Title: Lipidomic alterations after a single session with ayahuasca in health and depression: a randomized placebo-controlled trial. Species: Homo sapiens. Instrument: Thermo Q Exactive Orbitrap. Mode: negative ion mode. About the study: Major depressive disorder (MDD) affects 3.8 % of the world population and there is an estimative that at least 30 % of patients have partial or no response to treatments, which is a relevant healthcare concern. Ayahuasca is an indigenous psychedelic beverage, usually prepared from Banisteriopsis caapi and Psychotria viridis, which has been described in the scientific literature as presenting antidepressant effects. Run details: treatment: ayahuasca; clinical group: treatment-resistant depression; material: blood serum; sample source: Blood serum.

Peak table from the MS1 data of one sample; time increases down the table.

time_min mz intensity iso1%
5.47 618.2990 4.8e5 49
5.47 355.0110 4.5e5 -
5.47 134.8653 2.8e5 -
5.47 467.2864 2.4e5 -
5.47 228.0453 2.4e5 -
5.47 817.5802 2.3e5 -
5.47 139.0071 2.3e5 -
5.47 199.0456 2.2e5 -
5.47 245.9971 2.0e5 -
5.47 199.1341 1.9e5 -
5.47 437.2761 1.8e5 -
5.47 412.8954 1.7e5 -
5.47 315.1452 1.6e5 -
5.47 259.1187 1.4e5 -
5.47 215.1289 1.4e5 -
5.47 287.0444 1.4e5 -
5.47 224.0233 1.2e5 -
5.47 271.1191 1.2e5 -
5.47 341.1964 1.1e5 -
5.47 382.0296 1.1e5 -
5.47 159.1027 9.7e4 -
5.49 591.2800 4.7e5 -
5.49 445.2572 2.8e5 -
5.49 538.9988 2.1e5 -
5.49 351.2211 1.7e5 -
5.49 227.1290 1.6e5 -
5.49 312.8991 1.6e5 -
5.49 241.1811 1.5e5 -
5.49 227.1654 1.3e5 -
5.49 226.1450 1.3e5 -
5.49 300.0812 1.2e5 -
5.49 221.9994 1.2e5 -
5.49 141.0921 9.6e4 -
5.50 513.3027 3.8e5 -
5.50 661.5260 2.7e5 -
5.50 515.2999 2.0e5 -
5.50 539.3476 1.9e5 -
5.50 248.0800 1.5e5 -
5.50 173.0819 1.4e5 -
5.50 137.0246 1.1e5 -
5.51 452.0723 1.1e5 -
5.52 125.9001 1.3e5 -
5.52 149.0608 9.2e4 -
5.55 371.8684 1.1e5 -
5.55 146.9712 9.1e4 -
5.56 141.0112 2.5e5 -
5.56 140.9129 1.1e5 -
5.57 660.3498 3.1e5 54
5.58 554.3014 9.9e4 -
5.60 295.9204 1.5e5 -
5.61 564.3306 2.3e5 -
5.61 157.9942 9.7e4 -
5.64 364.8893 4.4e5 -
5.64 355.9780 3.5e5 20
5.64 125.9004 1.4e5 -
5.64 146.9719 1.2e5 -
5.64 217.0906 9.0e4 -
5.66 569.2229 9.0e4 -
5.68 129.0194 9.0e4 -
5.71 248.0799 9.6e4 -
5.72 415.3067 2.8e5 30
5.77 360.1929 1.4e5 -
5.77 216.9205 1.1e5 -
5.77 140.9738 1.1e5 -
5.79 465.3421 1.3e5 -
5.80 276.9315 1.1e5 -
5.80 122.0329 1.0e5 -
5.80 146.9718 1.0e5 -
5.81 176.9810 9.5e4 -
5.83 216.9888 1.1e5 -
5.83 200.1738 1.1e5 -
5.84 289.9088 1.2e5 -
5.84 599.2428 9.0e4 -
5.84 856.5699 9.0e4 -
5.86 186.1137 1.1e5 -
5.86 125.9001 9.4e4 -
5.86 314.9158 9.1e4 -
5.88 421.2994 2.8e5 -
5.88 523.2567 2.5e5 -
5.88 425.2760 2.3e5 -
5.88 483.2634 1.2e5 -
5.88 219.9992 9.3e4 -
5.89 447.2712 2.5e5 -
5.89 141.0114 2.4e5 -
5.89 375.8943 1.4e5 -
5.89 457.2298 1.3e5 -
5.89 351.2520 1.2e5 -
5.89 142.0121 1.2e5 -
5.89 203.9828 1.0e5 -
5.90 689.5582 3.5e5 54
5.90 336.9520 1.1e5 -
5.90 513.3030 9.5e4 -
5.91 287.9116 2.8e5 -
5.91 217.0171 1.4e5 -
5.91 343.0372 1.2e5 -
5.91 359.1714 1.2e5 -
5.91 141.0244 1.1e5 -
5.91 442.8667 1.0e5 -
5.91 237.9506 1.0e5 -
5.91 430.8356 9.7e4 -
